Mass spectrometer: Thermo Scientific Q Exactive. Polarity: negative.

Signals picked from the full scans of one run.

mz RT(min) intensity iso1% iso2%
669.969 17.34 3.6e5 - -
591.970 17.34 3.5e5 - -
513.488 17.34 3.5e5 - -
606.970 17.34 3.5e5 - -
920.045 17.34 3.1e5 - -
127.997 17.34 1.7e6 - -
692.973 17.34 7.5e5 - -
265.017 17.34 5.4e5 - -
494.996 17.34 3.1e5 - -
562.971 17.35 6.1e5 - -
554.490 17.35 4.8e5 - -
631.968 17.35 3.9e5 - -
934.953 17.35 3.4e5 - -
633.980 17.35 3.1e5 - -
870.493 17.35 2.5e5 - -
541.979 17.35 5.8e5 - -
840.968 17.35 5.5e5 - -
639.956 17.35 4.9e5 - -
592.028 17.35 4.7e5 - -
932.527 17.35 4.0e5 - -
180.932 17.35 2.9e5 - -
615.955 17.35 2.7e5 - -
344.812 17.35 2.5e5 - -
106.041 17.36 8.2e5 - -
698.499 17.36 1.5e6 - -
914.985 17.36 6.5e5 72 -
210.000 17.36 3.8e5 - -
262.878 17.36 3.3e5 - -
729.975 17.36 2.9e5 - -
471.009 17.37 9.6e5 - -
685.977 17.37 5.7e5 - -
932.026 17.37 3.7e5 - -
550.622 17.37 3.1e5 - -
788.990 17.37 3.1e5 - -
926.967 17.37 1.1e6 - -
563.515 17.37 4.1e5 - -
624.484 17.38 5.6e5 - -
892.026 17.38 3.0e5 - -
181.087 17.38 2.9e5 - -
428.023 17.38 1.8e6 - -
386.733 17.38 4.2e5 - -
522.011 17.38 3.7e5 - -
763.462 17.38 3.3e5 - -
263.149 17.38 3.1e5 - -
653.505 17.38 3.1e5 41 -
652.963 17.38 2.9e5 - -
636.464 17.38 2.9e5 - -
345.219 17.38 2.7e5 - -
387.267 17.39 1.5e6 7 -
687.021 17.39 4.7e5 - -
553.960 17.39 4.0e5 - -
805.029 17.39 3.5e5 - -
645.476 17.39 3.4e5 - -
811.949 17.39 3.3e5 - -
99.038 17.39 2.8e5 - -
469.350 17.39 6.3e5 - -
756.541 17.39 4.8e5 - -
718.467 17.39 4.8e5 - -
647.972 17.39 4.3e5 - -
726.981 17.39 3.9e5 - -
602.977 17.39 3.9e5 - -
486.983 17.39 3.2e5 - -
846.028 17.39 3.2e5 - -
120.017 17.39 2.9e5 - -
662.010 17.39 2.5e5 - -
144.024 17.40 5.0e5 - -
554.991 17.40 4.3e5 - -
295.089 17.40 3.6e5 - -
97.027 17.40 3.0e5 - -
860.937 17.40 2.7e5 - -
223.147 17.40 9.0e5 - -
305.225 17.40 7.9e5 - -
636.493 17.40 2.8e5 - -
171.103 17.40 2.5e5 - -
841.473 17.40 2.4e5 - -
803.962 17.41 7.2e5 - -
674.539 17.41 3.5e5 - -
677.466 17.41 2.9e5 - -
616.998 17.41 7.5e5 - -
706.486 17.41 5.6e5 - -
874.486 17.41 5.6e5 - -
728.022 17.41 4.0e5 - -
227.087 17.41 2.8e5 - -
262.876 17.41 2.8e5 - -
226.028 17.42 3.4e5 - -
176.984 17.42 3.4e5 - -
534.493 17.43 1.1e6 - -
710.480 17.43 7.3e5 - -
962.049 17.43 5.1e5 - -
808.983 17.43 4.1e5 - -
845.465 17.43 3.8e5 - -
650.987 17.43 3.6e5 - -
755.976 17.43 3.4e5 39 -
550.620 17.43 3.4e5 - -
919.983 17.43 3.1e5 - -
893.952 17.43 2.9e5 - -
529.986 17.43 2.8e5 - -
739.501 17.43 1.2e6 - -
115.040 17.43 7.9e5 - -
699.000 17.43 5.8e5 - -
694.505 17.43 4.7e5 - -
239.997 17.43 4.3e5 - -
444.985 17.43 4.2e5 - -
800.969 17.43 3.4e5 - -
78.959 17.44 1.1e6 - -
364.978 17.44 2.9e5 - -
604.473 17.44 2.9e5 - -
142.074 17.44 7.5e5 - -
792.482 17.44 7.2e5 - -
910.993 17.44 5.5e5 - -
412.992 17.44 3.1e5 - -
703.014 17.44 2.7e5 - -
669.479 17.45 9.3e5 - -
833.484 17.45 8.1e5 - -
644.974 17.45 7.8e5 - -
469.350 17.45 6.5e5 - -
570.986 17.45 5.3e5 - -
899.012 17.45 5.0e5 - -
561.975 17.45 4.7e5 - -
594.962 17.45 4.6e5 - -
386.740 17.45 4.3e5 - -
751.975 17.45 3.5e5 - -
551.446 17.45 3.5e5 - -
513.489 17.45 3.0e5 - -
686.479 17.45 2.5e5 - -
82.003 17.45 6.9e5 - -
619.020 17.45 2.8e5 - -
955.988 17.46 6.2e5 65 -
881.049 17.46 3.1e5 - -
863.006 17.46 2.9e5 - -
141.194 17.46 2.6e5 - -
603.973 17.46 7.6e5 - -
493.492 17.46 5.0e5 - -
643.979 17.46 4.3e5 - -
537.017 17.46 4.2e5 - -
792.983 17.46 4.0e5 - -
887.031 17.46 3.7e5 - -
636.043 17.46 2.8e5 - -
575.998 17.47 1.8e6 - -
799.969 17.47 6.9e5 - -
747.488 17.47 5.7e5 - -
810.026 17.47 5.7e5 - -
728.022 17.47 5.2e5 - -
521.969 17.47 4.9e5 - -
665.984 17.47 4.6e5 - -
529.986 17.47 2.8e5 - -
386.787 17.47 1.5e6 - -
222.895 17.47 8.0e5 - -
781.004 17.47 5.7e5 - -
308.031 17.47 5.4e5 - -
829.490 17.47 5.4e5 - -
595.492 17.47 4.9e5 - -
934.953 17.47 4.8e5 - -
726.979 17.47 4.5e5 - -
115.076 17.47 4.4e5 - -
591.992 17.47 4.2e5 - -
841.472 17.47 3.5e5 - -
788.990 17.47 3.2e5 - -
927.470 17.47 3.1e5 - -
920.045 17.47 3.1e5 - -
823.012 17.47 3.0e5 - -
757.041 17.48 3.1e5 - -
630.960 17.48 2.8e5 - -
262.877 17.48 2.8e5 - -
911.992 17.48 2.7e5 - -
604.475 17.48 2.5e5 - -
750.980 17.48 1.7e6 - -
709.979 17.48 1.7e6 - -
832.983 17.48 1.3e6 26 -
903.507 17.48 6.2e5 - -
82.003 17.48 6.1e5 - -
721.959 17.48 4.9e5 - -
803.962 17.48 4.6e5 64 -
878.961 17.48 3.7e5 - -
546.474 17.48 3.5e5 - -
494.996 17.48 3.3e5 - -
715.539 17.49 6.6e5 - -
840.970 17.49 5.9e5 - -
769.022 17.49 4.4e5 - -
606.971 17.49 3.8e5 - -
927.968 17.49 3.4e5 - -
829.991 17.49 2.9e5 - -
222.893 17.49 9.1e5 - -
870.493 17.49 4.1e5 - -
522.012 17.49 3.5e5 - -
915.986 17.49 2.8e5 - -
616.496 17.50 1.6e6 - -
469.350 17.50 7.4e5 - -
646.018 17.50 5.4e5 - -
139.724 17.50 3.3e5 - -
142.328 17.50 3.2e5 - -
534.995 17.50 3.2e5 - -
263.148 17.50 3.0e5 - -
674.976 17.50 2.8e5 - -
542.480 17.50 2.8e5 - -
157.053 17.50 2.5e5 - -
387.267 17.50 1.5e6 10 -
610.970 17.50 1.5e6 - -
291.008 17.50 1.3e6 - -
82.003 17.50 7.7e5 - -
665.485 17.50 5.1e5 - -
602.977 17.50 4.9e5 - -
735.507 17.50 4.5e5 - -
858.511 17.50 4.3e5 - -
87.009 17.50 3.8e5 - -
554.992 17.50 3.7e5 - -
973.529 17.50 3.7e5 - -
509.988 17.50 3.5e5 - -
846.533 17.50 3.1e5 - -
155.033 17.50 3.0e5 - -
956.991 17.50 2.6e5 - -
144.024 17.51 4.9e5 - -
713.972 17.51 4.7e5 - -
919.985 17.52 4.5e5 - -
717.017 17.52 4.3e5 - -
673.996 17.52 3.9e5 - -
412.992 17.52 3.0e5 - -
636.995 17.52 2.2e5 - -
493.995 17.52 1.3e6 - -
141.146 17.52 7.6e5 - -
659.002 17.52 5.6e5 - -
747.988 17.52 4.3e5 - -
307.997 17.52 3.4e5 - -
851.026 17.52 3.3e5 - -
546.473 17.52 2.5e5 - -
443.997 17.53 3.0e5 - -
858.011 17.53 5.8e5 - -
82.003 17.54 7.7e5 - -
733.013 17.54 4.3e5 - -
612.503 17.54 3.8e5 - -
899.512 17.54 3.6e5 - -
633.539 17.54 3.4e5 - -
686.478 17.54 2.3e5 - -
106.041 17.54 1.5e6 - -
635.963 17.54 5.6e5 - -
598.955 17.54 3.5e5 - -
295.089 17.54 3.1e5 - -
387.314 17.55 4.4e5 - -
674.540 17.55 4.2e5 - -
923.473 17.55 3.7e5 - -
963.973 17.55 2.8e5 - -
129.056 17.55 4.8e5 - -
583.982 17.55 4.5e5 - -
236.065 17.55 3.8e5 - -
795.975 17.55 2.7e5 - -
82.003 17.56 7.1e5 - -
774.976 17.56 4.5e5 - -
646.519 17.56 3.1e5 - -
905.014 17.56 3.1e5 - -
171.028 17.56 2.6e5 - -
142.326 17.56 2.4e5 - -
768.522 17.57 1.5e6 - -
873.986 17.57 1.2e6 - -
222.893 17.57 8.8e5 - -
304.818 17.57 8.3e5 - -
468.704 17.57 7.5e5 - -
455.014 17.57 6.6e5 - -
846.029 17.57 5.7e5 - -
728.022 17.57 5.2e5 - -
386.736 17.57 4.6e5 - -
897.498 17.57 4.0e5 - -
841.472 17.57 3.8e5 - -
619.020 17.57 3.2e5 - -
101.061 17.57 3.1e5 - -
662.011 17.57 3.0e5 - -
386.783 17.57 1.6e6 - -
444.986 17.57 4.8e5 - -
715.540 17.57 4.3e5 - -
928.033 17.57 3.5e5 - -
733.014 17.58 5.3e5 - -
845.967 17.58 3.3e5 - -
583.482 17.58 4.4e5 - -
944.507 17.58 4.2e5 - -
550.620 17.58 3.8e5 - -
987.014 17.58 3.0e5 - -
919.986 17.59 3.7e5 - -
570.987 17.59 3.3e5 - -
262.876 17.59 2.8e5 - -
106.041 17.60 8.3e5 - -
196.983 17.60 3.9e5 - -
815.017 17.60 3.7e5 - -
821.504 17.60 7.9e5 - -
914.985 17.60 7.2e5 - -
799.969 17.60 6.7e5 - -
874.485 17.60 6.4e5 - -
885.965 17.60 6.2e5 - -
504.972 17.60 5.0e5 - -
261.979 17.60 3.0e5 - -
612.504 17.60 3.0e5 - -
142.074 17.61 7.4e5 - -
769.023 17.61 4.5e5 - -
626.945 17.61 2.9e5 - -
292.003 17.61 2.9e5 - -
387.267 17.61 1.5e6 - -
592.029 17.61 5.8e5 - -
673.029 17.61 4.4e5 - -
911.494 17.61 4.1e5 - -
554.490 17.61 3.9e5 - -
551.446 17.61 3.5e5 - -
630.960 17.61 3.3e5 - -
247.984 17.61 3.1e5 - -
792.986 17.61 3.1e5 - -
305.227 17.62 7.9e5 - -
469.351 17.62 7.5e5 - -
713.970 17.62 6.6e5 - -
823.010 17.62 4.5e5 - -
811.949 17.62 4.0e5 - -
706.986 17.62 4.0e5 - -
742.993 17.62 3.2e5 - -
141.124 17.62 3.0e5 - -
920.546 17.62 2.8e5 - -
633.540 17.62 2.5e5 - -
788.989 17.62 3.5e5 - -
373.011 17.63 1.1e6 - -
796.960 17.63 4.4e5 - -
808.984 17.63 3.7e5 - -
451.989 17.63 3.6e5 - -
677.466 17.63 3.5e5 - -
734.969 17.63 3.2e5 - -
616.998 17.63 5.9e5 - -
682.025 17.63 5.2e5 - -
522.011 17.63 4.8e5 - -
166.984 17.63 4.0e5 - -
554.040 17.63 3.9e5 - -
963.974 17.63 3.7e5 - -
882.472 17.63 3.1e5 - -
904.982 17.63 2.7e5 - -
862.507 17.64 6.0e5 - -
699.000 17.64 5.5e5 - -
646.018 17.64 5.1e5 - -
550.622 17.64 4.2e5 - -
387.320 17.64 4.6e5 - -
674.976 17.64 4.0e5 - -
973.527 17.64 3.5e5 - -
860.939 17.64 3.5e5 - -
534.995 17.64 2.7e5 - -
344.812 17.64 2.6e5 - -
687.021 17.65 5.8e5 - -
810.024 17.65 3.9e5 - -
877.977 17.65 3.6e5 - -
956.489 17.65 2.8e5 - -
156.928 17.65 2.6e5 - -
541.979 17.65 7.5e5 - -
766.954 17.65 3.0e5 - -
818.010 17.66 4.4e5 - -
944.507 17.66 4.1e5 - -
721.958 17.66 4.1e5 - -
892.027 17.66 3.8e5 - -
796.476 17.66 2.8e5 - -
758.967 17.66 8.9e5 - -
792.483 17.66 6.7e5 - -
673.973 17.66 5.2e5 - -
603.974 17.66 5.2e5 - -
386.734 17.66 5.1e5 - -
879.546 17.66 4.5e5 - -
636.043 17.66 4.2e5 - -
225.994 17.66 3.2e5 - -
693.963 17.66 2.7e5 - -
304.823 17.67 8.9e5 - -
602.977 17.67 6.7e5 - -
612.002 17.67 6.6e5 - -
723.526 17.67 3.3e5 - -
167.065 17.67 3.0e5 - -
800.969 17.67 2.8e5 - -
262.877 17.67 2.3e5 - -
665.485 17.67 7.7e5 - -
735.507 17.67 7.2e5 - -
305.231 17.67 6.4e5 - -
852.951 17.67 6.4e5 - -
606.999 17.67 5.2e5 - -
942.941 17.67 4.3e5 - -
643.979 17.67 4.1e5 - -
673.029 17.67 3.7e5 - -
521.970 17.67 3.5e5 - -
952.495 17.67 3.2e5 - -
775.972 17.67 2.8e5 - -
345.221 17.67 2.6e5 - -
822.005 17.68 1.8e6 - -
874.485 17.68 5.6e5 - -
955.987 17.68 4.8e5 - -
734.969 17.68 3.8e5 - -
447.967 17.68 3.8e5 - -
837.478 17.68 3.2e5 - -
282.975 17.68 3.1e5 - -
263.149 17.68 3.0e5 - -
387.272 17.68 1.7e6 - -
780.503 17.68 1.2e6 - -
157.053 17.68 3.7e5 - -
905.012 17.68 3.6e5 - -
390.000 17.68 3.3e5 - -
657.498 17.69 1.8e6 - -
676.965 17.69 8.0e5 - -
509.989 17.69 3.5e5 - -
741.006 17.69 5.9e5 - -
822.980 17.69 4.7e5 - -
493.492 17.69 4.6e5 - -
157.123 17.69 4.5e5 - -
932.528 17.69 3.9e5 - -
139.725 17.69 2.9e5 - -
851.026 17.70 4.8e5 - -
